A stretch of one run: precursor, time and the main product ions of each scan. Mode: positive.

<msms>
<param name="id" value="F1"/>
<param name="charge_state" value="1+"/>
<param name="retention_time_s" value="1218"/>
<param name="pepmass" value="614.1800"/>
<x>147.066 149.045 151.042 221.085 222.085 223.081 239.095 241.092 268.997 281.052 282.052 283.049 284.049 285.010 285.048 286.010 287.007 301.060 355.071 356.072 357.069 358.069 359.067 402.983 403.983 404.981 417.036 419.033</x>
<relInt>59 167 113 255 102 285 69 80 130 116 70 188 65 98 58 71 206 125 183 281 999 457 592 135 72 162 77 99</relInt>
</msms>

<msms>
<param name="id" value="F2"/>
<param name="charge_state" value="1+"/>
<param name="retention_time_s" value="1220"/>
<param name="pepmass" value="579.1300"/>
<x>221.058 223.173 240.152 281.126 282.080 283.113 295.214 300.274 301.114 316.705 319.948 327.219 355.120 356.115 357.221 415.865 416.996 474.410 489.994 491.111 505.442 523.451 524.691 535.326 560.523 561.527 562.367 571.074</x>
<relInt>644 249 63 260 236 229 53 101 97 35 45 41 626 239 999 63 486 43 117 355 53 64 40 81 45 112 45 206</relInt>
</msms>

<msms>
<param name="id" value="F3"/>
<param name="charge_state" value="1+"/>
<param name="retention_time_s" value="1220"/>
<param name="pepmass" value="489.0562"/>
<x>147.066 149.045 298.255 371.437 390.800 400.986 418.997 489.051</x>
<relInt>56 180 20 21 23 999 232 25</relInt>
</msms>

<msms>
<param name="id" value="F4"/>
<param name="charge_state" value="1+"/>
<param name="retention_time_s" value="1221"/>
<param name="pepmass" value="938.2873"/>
<x>90.111 137.889 147.067 149.045 174.965 197.807 221.085 223.063 225.045 237.080 266.833 267.000 268.981 281.052 285.010 299.062 336.084 341.019 355.071 359.030 366.699 371.107 429.091 429.976 471.413 551.230 879.046 914.891</x>
<relInt>42 46 64 203 39 45 125 106 117 827 40 191 50 374 370 132 37 542 999 386 42 88 147 48 43 49 43 41</relInt>
</msms>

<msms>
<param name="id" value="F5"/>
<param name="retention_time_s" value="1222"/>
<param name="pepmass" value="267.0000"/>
<x>250.969 267.000</x>
<relInt>33 999</relInt>
</msms>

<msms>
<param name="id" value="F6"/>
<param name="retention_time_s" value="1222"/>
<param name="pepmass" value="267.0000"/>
<x>155.168 169.139 203.240 206.195 221.249 225.115 239.181 251.011</x>
<relInt>419 870 463 583 551 999 453 711</relInt>
</msms>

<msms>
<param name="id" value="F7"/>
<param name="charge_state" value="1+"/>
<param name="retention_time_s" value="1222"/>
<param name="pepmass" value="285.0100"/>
<x>225.244 241.181 267.315 269.053 269.975</x>
<relInt>139 35 47 999 60</relInt>
</msms>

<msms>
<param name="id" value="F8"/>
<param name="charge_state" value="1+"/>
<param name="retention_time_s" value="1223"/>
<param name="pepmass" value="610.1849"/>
<x>147.066 149.045 221.085 239.096 267.000 281.052 285.011 299.063 326.966 344.978 355.071 400.986 415.038 418.996 489.057</x>
<relInt>47 145 310 83 124 208 197 125 27 34 999 147 102 37 22</relInt>
</msms>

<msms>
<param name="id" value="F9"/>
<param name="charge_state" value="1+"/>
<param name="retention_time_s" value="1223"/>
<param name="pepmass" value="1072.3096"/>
<x>268.803 280.936 299.158 341.184 356.027 371.405 372.284 429.331 430.217 445.095 504.020 519.611 520.443 667.204 815.227 862.424 1017.974 1022.255 1037.709 1038.415</x>
<relInt>57 138 153 61 256 95 29 164 163 56 198 115 134 191 43 100 69 93 999 431</relInt>
</msms>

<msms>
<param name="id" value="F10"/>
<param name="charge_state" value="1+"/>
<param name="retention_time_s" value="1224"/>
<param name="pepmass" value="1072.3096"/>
<x>267.091 281.232 295.136 298.934 341.387 355.231 372.160 415.172 429.247 446.537 503.085 577.352 593.078 799.141 922.391 1036.264 1037.176 1055.815</x>
<relInt>92 83 49 228 37 358 45 121 285 76 487 58 35 258 105 921 999 208</relInt>
</msms>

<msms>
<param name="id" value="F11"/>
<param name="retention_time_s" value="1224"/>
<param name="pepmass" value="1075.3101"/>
<x>281.081 283.178 284.927 298.972 301.258 310.274 373.025 429.315 430.448 431.337 445.959 447.209 503.988 506.237 580.280 675.081 744.405 755.564 802.307 1039.756 1040.387</x>
<relInt>62 228 78 73 108 88 202 64 161 65 65 151 157 75 39 133 167 64 339 475 999</relInt>
</msms>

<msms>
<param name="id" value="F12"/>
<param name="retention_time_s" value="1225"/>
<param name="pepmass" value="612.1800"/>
<x>147.066 149.045 221.085 222.086 223.082 239.096 241.093 266.998 268.997 281.053 282.052 283.050 285.011 286.011 287.008 299.063 300.064 301.060 355.071 356.072 357.069 401.985 402.984 415.038 416.039 417.036 420.995 491.055</x>
<relInt>34 109 265 73 91 69 27 36 34 111 59 91 70 32 48 64 34 72 576 367 999 29 110 35 31 124 35 57</relInt>
</msms>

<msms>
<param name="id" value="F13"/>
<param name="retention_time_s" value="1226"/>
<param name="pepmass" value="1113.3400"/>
<x>451.137 666.517 789.204 899.100 950.647 1025.221 1050.375 1055.470 1074.849 1076.034 1080.297</x>
<relInt>232 509 153 127 275 999 93 386 170 790 336</relInt>
</msms>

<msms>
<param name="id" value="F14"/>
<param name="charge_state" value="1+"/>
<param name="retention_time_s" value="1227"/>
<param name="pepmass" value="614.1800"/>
<x>147.067 149.045 150.044 151.042 221.085 222.086 223.082 239.096 241.093 268.997 281.053 282.052 283.050 284.050 285.012 286.011 287.008 301.060 355.071 356.072 357.069 358.069 359.067 402.985 403.984 404.981 417.038 419.033</x>
<relInt>56 154 55 102 239 93 284 56 80 105 73 57 193 57 70 79 214 107 206 216 999 427 621 100 78 157 67 92</relInt>
</msms>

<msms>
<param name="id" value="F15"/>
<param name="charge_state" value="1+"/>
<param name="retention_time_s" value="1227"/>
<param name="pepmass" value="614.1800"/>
<x>221.121 223.104 269.111 283.002 285.057 355.064 356.101 357.072 358.063 359.065 373.091 374.206 375.098 581.093 597.041</x>
<relInt>39 38 21 48 38 207 256 999 524 731 58 25 34 138 104</relInt>
</msms>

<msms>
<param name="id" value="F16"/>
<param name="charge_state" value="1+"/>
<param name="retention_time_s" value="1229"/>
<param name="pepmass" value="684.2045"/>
<x>147.066 149.045 150.915 167.056 187.145 190.843 207.033 221.085 225.044 239.096 267.000 281.052 285.011 287.844 299.063 341.019 355.071 359.029 373.430 400.986 418.996 429.084 458.973 471.765 475.005 569.404 670.917</x>
<relInt>324 946 21 101 20 20 87 999 281 306 102 246 139 26 124 431 303 252 28 769 179 29 45 20 400 36 21</relInt>
</msms>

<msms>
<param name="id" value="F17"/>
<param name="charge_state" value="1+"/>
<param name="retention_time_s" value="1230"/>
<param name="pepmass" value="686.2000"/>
<x>147.066 149.045 150.044 151.041 167.056 207.031 221.085 222.085 223.081 225.045 239.097 241.094 281.052 285.012 299.064 341.019 342.018 343.017 355.073 357.070 359.033 361.029 400.986 401.985 402.984 420.992 476.012 477.003</x>
<relInt>285 977 113 121 90 83 999 247 309 183 324 105 167 121 101 207 80 208 139 128 93 129 217 204 530 116 97 444</relInt>
</msms>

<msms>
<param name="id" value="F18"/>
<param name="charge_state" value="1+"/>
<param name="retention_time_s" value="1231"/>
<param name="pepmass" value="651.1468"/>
<x>147.066 149.045 167.056 207.033 209.011 221.085 225.044 239.096 267.001 281.052 285.011 299.062 341.019 344.979 355.071 359.031 400.986 418.997 429.091 455.673 458.977 475.005</x>
<relInt>260 754 60 115 29 999 243 275 80 192 154 133 342 25 256 199 621 154 27 22 27 311</relInt>
</msms>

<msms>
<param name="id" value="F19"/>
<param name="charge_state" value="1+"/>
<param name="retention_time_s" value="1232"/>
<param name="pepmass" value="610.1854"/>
<x>147.066 149.045 221.085 225.044 239.096 267.000 281.052 285.011 299.063 326.967 344.978 355.071 400.986 415.038 418.997 489.058</x>
<relInt>52 140 334 20 83 125 214 190 116 29 38 999 157 107 41 22</relInt>
</msms>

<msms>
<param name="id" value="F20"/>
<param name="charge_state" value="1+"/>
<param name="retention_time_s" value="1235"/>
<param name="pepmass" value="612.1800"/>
<x>147.066 149.045 151.042 221.085 222.085 223.082 239.096 241.092 267.000 268.000 268.997 281.052 282.053 283.049 285.011 286.011 287.008 299.063 301.061 346.975 355.071 356.072 357.069 400.985 401.985 402.983 417.036 420.996</x>
<relInt>56 206 46 319 92 162 89 39 100 37 71 189 76 128 157 73 127 115 94 40 628 350 999 60 46 196 141 44</relInt>
</msms>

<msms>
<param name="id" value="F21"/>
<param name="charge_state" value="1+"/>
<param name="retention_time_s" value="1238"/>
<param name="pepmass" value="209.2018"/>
<x>100.117 110.099 113.104 124.121 138.174 139.104 149.054 151.045 163.133 167.194 168.111 181.232 182.233 189.837 191.110 192.190 193.071</x>
<relInt>143 24 34 133 43 376 634 110 31 355 32 30 661 21 999 277 38</relInt>
</msms>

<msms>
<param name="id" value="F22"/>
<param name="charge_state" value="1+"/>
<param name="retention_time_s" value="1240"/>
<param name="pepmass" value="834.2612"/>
<x>93.014 96.963 133.086 147.067 149.045 156.913 171.113 223.064 254.805 267.004 281.052 285.010 299.062 327.267 341.019 355.071 359.028 429.088 505.044</x>
<relInt>63 75 84 94 126 81 82 91 65 114 359 271 151 71 319 999 273 103 71</relInt>
</msms>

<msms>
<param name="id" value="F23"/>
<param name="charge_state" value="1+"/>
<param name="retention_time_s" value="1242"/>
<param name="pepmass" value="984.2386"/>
<x>788.182 846.242 860.328 862.122 877.147 878.171 934.163 948.836 950.117 950.837</x>
<relInt>30 29 27 24 49 154 216 53 999 33</relInt>
</msms>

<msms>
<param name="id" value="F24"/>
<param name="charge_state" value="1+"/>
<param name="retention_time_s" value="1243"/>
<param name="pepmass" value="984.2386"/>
<x>771.278 787.226 845.273 859.228 861.223 877.119 933.165 948.207 949.240 965.778 966.934</x>
<relInt>23 47 51 29 27 327 271 88 999 20 27</relInt>
</msms>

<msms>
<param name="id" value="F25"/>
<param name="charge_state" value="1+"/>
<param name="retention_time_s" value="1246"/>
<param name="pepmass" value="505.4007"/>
<x>251.317 283.049 305.215 329.307 365.135 371.225 384.311 385.197 387.173 417.221 418.223 419.495 421.077 431.228 443.422 445.119 447.214 448.027 460.959 462.133 463.291 469.244 470.237 487.293 488.301 491.871 496.802 497.490</x>
<relInt>82 142 62 86 88 96 70 77 100 112 80 60 101 84 108 249 263 68 96 92 97 60 68 612 484 206 999 339</relInt>
</msms>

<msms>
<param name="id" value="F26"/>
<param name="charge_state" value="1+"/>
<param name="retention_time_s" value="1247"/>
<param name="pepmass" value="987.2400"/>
<x>774.177 789.329 790.079 848.132 864.135 878.376 879.238 880.124 936.058 951.255 952.159 968.861 969.824</x>
<relInt>22 29 87 42 61 46 127 334 283 127 999 24 56</relInt>
</msms>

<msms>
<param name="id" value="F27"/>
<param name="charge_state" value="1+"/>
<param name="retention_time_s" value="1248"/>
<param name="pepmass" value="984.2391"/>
<x>771.202 787.083 845.132 859.300 861.097 875.823 877.140 933.154 948.520 949.290 966.339 967.258</x>
<relInt>36 126 117 53 64 39 665 372 227 999 44 75</relInt>
</msms>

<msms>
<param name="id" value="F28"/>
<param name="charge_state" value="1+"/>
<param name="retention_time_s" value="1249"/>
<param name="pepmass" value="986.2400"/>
<x>772.362 773.166 788.210 789.153 847.034 863.143 877.157 878.525 879.160 935.146 949.596 951.035 951.733 968.190 969.191</x>
<relInt>23 36 33 70 111 84 41 247 350 270 60 999 28 22 40</relInt>
</msms>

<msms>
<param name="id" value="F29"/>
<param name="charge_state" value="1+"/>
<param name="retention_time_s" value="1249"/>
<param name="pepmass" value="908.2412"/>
<x>147.066 149.045 207.033 223.064 225.044 267.000 281.052 285.011 299.063 324.986 341.019 355.071 359.030 371.102 415.040 429.090</x>
<relInt>23 93 52 184 117 200 412 338 249 22 381 999 261 42 21 107</relInt>
</msms>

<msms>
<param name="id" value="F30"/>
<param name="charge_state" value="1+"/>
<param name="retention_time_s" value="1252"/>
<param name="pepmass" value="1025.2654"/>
<x>803.296 835.889 839.905 840.750 852.020 852.970 905.296 909.538 920.675 921.423 935.105 937.005 938.093 939.861 940.841 942.586 964.016 965.034 965.770 966.937 980.353 988.880 989.628 994.054 1006.976 1007.924 1009.219 1018.728</x>
<relInt>360 300 227 224 312 205 296 215 271 324 448 449 501 810 826 342 300 596 465 211 380 230 277 589 565 496 999 196</relInt>
</msms>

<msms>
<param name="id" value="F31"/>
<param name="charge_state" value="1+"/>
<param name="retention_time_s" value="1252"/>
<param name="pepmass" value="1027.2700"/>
<x>461.027 549.433 610.191 629.769 675.792 806.161 841.114 866.471 888.377 897.241 926.277 927.181 937.116 938.916 939.959 941.770 945.112 948.822 966.507 967.514 968.508 969.727 975.319 989.798 997.350 1008.631 1009.681 1010.759</x>
<relInt>164 213 181 191 252 228 190 279 198 245 225 192 214 282 210 501 171 232 851 406 190 766 212 232 391 647 999 315</relInt>
</msms>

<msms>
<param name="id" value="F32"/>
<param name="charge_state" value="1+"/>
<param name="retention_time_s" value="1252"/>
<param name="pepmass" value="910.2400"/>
<x>149.045 207.032 223.064 224.067 225.045 266.999 268.996 281.052 282.052 283.049 285.011 286.011 287.010 299.062 300.064 301.061 324.985 341.019 342.019 343.017 355.071 356.072 357.069 359.029 360.030 361.026 429.089 431.089</x>
<relInt>132 45 268 70 169 229 46 467 175 151 343 118 88 248 114 134 48 451 193 221 999 491 591 283 126 138 114 63</relInt>
</msms>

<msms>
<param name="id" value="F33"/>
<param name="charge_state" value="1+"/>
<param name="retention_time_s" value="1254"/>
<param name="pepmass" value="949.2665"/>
<x>341.369 385.330 549.088 679.574 689.360 757.204 771.053 789.468 825.645 843.659 845.165 848.299 851.334 858.433 859.195 864.054 875.275 887.051 889.240 889.924 891.041 905.093 906.981 912.931 917.948 930.838 931.768 933.114</x>
<relInt>47 39 33 48 60 126 81 32 39 61 521 31 31 63 213 91 34 30 73 37 101 71 33 61 43 173 783 999</relInt>
</msms>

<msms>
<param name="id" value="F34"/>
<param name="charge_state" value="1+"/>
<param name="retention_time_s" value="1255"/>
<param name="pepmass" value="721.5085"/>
<x>311.176 321.258 383.402 431.414 467.337 486.688 532.926 547.294 551.310 571.399 572.233 573.539 591.366 603.231 611.397 619.332 634.421 636.234 639.070 661.337 663.393 677.298 685.447 686.648 703.006 703.827 704.496 721.509</x>
<relInt>25 31 29 20 22 22 24 22 25 20 25 25 42 30 20 21 33 88 22 109 86 21 37 36 43 96 26 999</relInt>
</msms>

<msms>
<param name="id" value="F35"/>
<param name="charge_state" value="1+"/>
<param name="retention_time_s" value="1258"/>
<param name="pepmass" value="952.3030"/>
<x>99.041 118.038 147.066 149.045 212.018 221.085 223.065 225.043 247.050 251.096 267.000 281.052 285.011 299.063 322.673 341.019 355.071 359.030 415.033 418.892 429.089 444.044 507.062 515.950 599.273 636.764 831.499 852.779</x>
<relInt>32 35 66 154 33 129 150 182 38 71 268 339 311 226 46 636 999 382 66 34 149 45 33 34 45 35 51 45</relInt>
</msms>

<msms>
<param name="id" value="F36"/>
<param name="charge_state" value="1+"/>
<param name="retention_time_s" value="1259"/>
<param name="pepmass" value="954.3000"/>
<x>269.045 281.051 341.104 343.079 355.049 356.107 357.044 371.151 373.115 429.120 430.120 431.097 445.106 446.341 447.186 503.213 504.115 505.219 519.152 521.210 578.115 579.194 653.226 875.162 889.370 890.709 891.334 919.272</x>
<relInt>28 58 46 31 280 155 129 54 40 407 238 417 56 68 58 47 48 77 40 50 28 39 96 40 112 639 999 62</relInt>
</msms>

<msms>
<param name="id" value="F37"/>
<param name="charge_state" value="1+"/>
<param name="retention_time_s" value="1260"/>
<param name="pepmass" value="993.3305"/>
<x>441.277 535.360 686.569 789.188 795.041 803.398 807.432 831.110 843.384 887.712 890.933 892.538 900.939 905.236 906.949 908.304 911.479 930.222 932.986 933.899 935.374 948.625 949.652 958.054 963.890 974.744 975.784 976.823</x>
<relInt>48 52 68 58 41 42 45 73 139 86 59 40 45 309 46 136 67 72 112 184 86 49 86 65 71 202 999 364</relInt>
</msms>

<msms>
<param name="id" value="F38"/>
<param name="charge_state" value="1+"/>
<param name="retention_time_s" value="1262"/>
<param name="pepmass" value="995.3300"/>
<x>265.211 417.307 569.394 649.504 660.433 677.883 693.560 755.298 773.142 788.643 799.466 803.457 804.308 832.966 845.557 847.463 889.772 891.063 907.073 919.698 931.626 936.097 937.047 950.919 964.145 965.820 977.677 978.379</x>
<relInt>238 265 185 303 176 152 222 148 152 168 235 150 153 210 437 155 323 439 999 231 313 310 192 268 211 214 452 235</relInt>
</msms>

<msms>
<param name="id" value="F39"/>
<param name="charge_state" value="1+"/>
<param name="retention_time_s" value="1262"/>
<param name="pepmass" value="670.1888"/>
<x>147.066 149.045 167.056 207.033 221.085 223.065 225.044 239.096 267.000 281.052 285.011 299.063 324.988 341.019 355.071 359.030 400.986 415.038 418.997 429.090 475.005</x>
<relInt>89 271 30 82 386 21 229 101 108 166 188 101 37 999 488 609 153 26 41 216 54</relInt>
</msms>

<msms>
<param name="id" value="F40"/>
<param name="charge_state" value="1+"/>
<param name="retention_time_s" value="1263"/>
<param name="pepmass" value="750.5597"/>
<x>449.422 479.176 523.285 565.222 587.227 599.062 604.309 636.221 651.644 663.514 664.762 665.741 669.006 676.515 683.185 686.868 689.466 690.407 691.416 692.414 707.720 714.950 715.622 720.435 732.504 733.504 740.959 750.558</x>
<relInt>34 28 29 29 24 34 25 28 25 248 67 146 30 30 35 41 73 52 61 90 32 37 64 25 363 75 30 999</relInt>
</msms>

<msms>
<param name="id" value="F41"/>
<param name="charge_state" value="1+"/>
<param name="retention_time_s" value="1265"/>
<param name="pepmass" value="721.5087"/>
<x>235.213 269.263 333.319 357.074 358.168 365.143 415.167 461.359 469.142 481.428 485.146 489.111 563.276 571.661 591.656 595.339 602.355 631.542 633.490 659.805 661.269 663.141 663.910 668.404 677.198 685.344 703.625 704.736</x>
<relInt>346 190 174 213 339 200 215 201 194 189 228 309 236 267 302 294 179 207 208 261 999 582 368 189 184 209 413 253</relInt>
</msms>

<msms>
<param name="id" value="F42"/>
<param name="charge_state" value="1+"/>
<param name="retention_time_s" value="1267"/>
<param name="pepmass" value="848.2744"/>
<x>147.066 149.045 207.033 221.085 223.064 225.044 267.000 281.052 285.011 299.063 341.019 355.071 359.030 371.103 415.039 429.091</x>
<relInt>26 93 29 22 125 95 178 305 258 207 384 999 260 49 43 87</relInt>
</msms>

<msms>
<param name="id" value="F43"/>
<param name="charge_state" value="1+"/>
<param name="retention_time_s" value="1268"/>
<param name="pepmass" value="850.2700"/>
<x>99.073 149.045 207.072 223.064 225.044 234.956 267.000 268.996 281.052 282.054 283.048 285.011 286.010 287.009 299.062 301.059 341.020 342.020 343.016 355.070 356.072 357.069 359.030 360.032 361.026 429.084 431.086 696.250</x>
<relInt>52 201 52 226 123 55 259 79 415 111 151 390 157 150 285 62 409 183 266 999 565 606 213 136 150 82 85 57</relInt>
</msms>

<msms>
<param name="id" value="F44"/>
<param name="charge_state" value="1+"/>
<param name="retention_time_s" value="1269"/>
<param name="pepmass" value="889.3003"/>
<x>283.345 371.127 453.343 499.166 537.474 555.292 605.148 609.480 629.010 706.545 715.445 725.655 739.363 745.637 757.424 759.669 779.368 784.508 803.799 804.424 815.550 829.144 829.862 831.014 847.277 853.661 870.843 871.600</x>
<relInt>176 188 152 153 173 282 145 128 155 193 153 134 361 199 143 232 128 132 331 740 261 999 338 349 146 193 622 448</relInt>
</msms>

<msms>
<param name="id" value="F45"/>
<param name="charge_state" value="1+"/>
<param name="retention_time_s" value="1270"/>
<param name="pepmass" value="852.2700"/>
<x>269.029 281.042 283.056 341.035 343.052 355.117 356.108 357.048 358.047 359.096 371.041 372.063 373.046 374.096 375.109 429.044 431.054 432.105 433.147 445.104 446.096 447.098 448.094 449.058 505.210 521.193 522.172 523.145</x>
<relInt>141 119 136 149 188 223 269 425 207 185 450 416 999 340 304 126 307 182 161 288 416 692 363 381 114 204 134 140</relInt>
</msms>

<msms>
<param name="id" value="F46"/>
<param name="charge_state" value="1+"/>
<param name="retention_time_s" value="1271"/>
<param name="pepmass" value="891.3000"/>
<x>281.130 283.313 309.310 453.134 535.095 537.398 565.525 573.348 659.875 661.180 669.020 699.162 722.420 728.985 737.182 744.903 757.021 765.844 804.042 806.367 807.332 812.972 816.442 851.825 872.655 873.723 874.515 882.777</x>
<relInt>260 875 780 333 291 263 238 221 278 288 480 262 258 268 256 253 233 239 999 853 384 298 374 224 248 297 276 831</relInt>
</msms>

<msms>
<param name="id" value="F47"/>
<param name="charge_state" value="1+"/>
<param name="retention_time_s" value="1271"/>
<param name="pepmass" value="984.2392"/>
<x>355.065 429.163 489.294 771.130 787.030 788.137 834.409 845.182 861.216 874.436 876.011 877.186 878.440 894.404 899.000 907.189 921.098 923.676 924.630 933.280 939.963 942.293 949.136 951.161 965.687 966.573 967.303 968.257</x>
<relInt>24 47 25 82 181 26 24 54 32 25 95 999 32 23 53 42 87 48 32 46 35 44 214 117 74 107 168 78</relInt>
</msms>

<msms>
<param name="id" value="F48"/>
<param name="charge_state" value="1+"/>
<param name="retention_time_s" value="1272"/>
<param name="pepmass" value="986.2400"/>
<x>550.505 568.509 741.624 769.376 773.342 788.470 789.212 847.253 861.144 876.247 877.414 878.234 879.211 880.887 901.823 923.550 926.014 928.147 928.794 935.312 941.929 950.759 951.427 953.271 967.540 968.463 969.279 970.168</x>
<relInt>30 31 32 41 63 100 139 32 29 59 104 342 999 36 27 69 111 67 29 75 32 101 177 40 65 124 198 65</relInt>
</msms>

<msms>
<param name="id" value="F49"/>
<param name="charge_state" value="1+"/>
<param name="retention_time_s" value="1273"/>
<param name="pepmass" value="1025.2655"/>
<x>498.431 610.085 653.424 699.593 724.557 729.960 784.039 803.764 840.718 880.050 898.409 905.577 908.311 916.970 933.303 938.071 939.067 940.538 941.297 949.480 963.544 965.741 966.792 969.374 978.338 993.168 1007.519 1008.900</x>
<relInt>268 262 315 358 268 246 325 320 630 320 330 297 342 270 284 827 706 397 360 331 245 620 510 523 317 999 421 811</relInt>
</msms>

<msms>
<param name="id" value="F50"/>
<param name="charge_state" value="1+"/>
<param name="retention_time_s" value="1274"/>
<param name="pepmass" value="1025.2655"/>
<x>549.477 669.171 683.262 803.207 821.888 859.472 862.849 863.959 875.786 909.335 911.265 937.151 937.902 939.811 940.726 961.808 962.715 964.228 965.265 967.735 968.856 980.988 988.749 989.510 997.919 1006.782 1007.729 1009.101</x>
<relInt>263 288 394 521 334 294 416 296 286 515 245 952 579 999 581 565 504 294 463 362 286 604 308 533 259 329 451 414</relInt>
</msms>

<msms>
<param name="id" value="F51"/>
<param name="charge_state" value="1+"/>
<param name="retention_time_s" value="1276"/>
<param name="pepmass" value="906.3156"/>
<x>107.119 149.045 158.019 214.023 214.209 221.085 223.064 225.044 256.766 267.000 281.052 285.010 299.062 335.044 341.019 355.071 359.030 400.990 415.034 429.088 449.105 494.323 517.105 523.994 526.012 729.931 826.898 886.223</x>
<relInt>48 263 66 55 57 159 99 125 53 205 383 198 249 50 470 999 235 86 116 84 62 61 49 47 60 169 57 63</relInt>
</msms>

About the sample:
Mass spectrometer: LTQ Velos ETD
This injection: run type: blank; method: lipidomics LC-MS/MS positive mode
Dataset: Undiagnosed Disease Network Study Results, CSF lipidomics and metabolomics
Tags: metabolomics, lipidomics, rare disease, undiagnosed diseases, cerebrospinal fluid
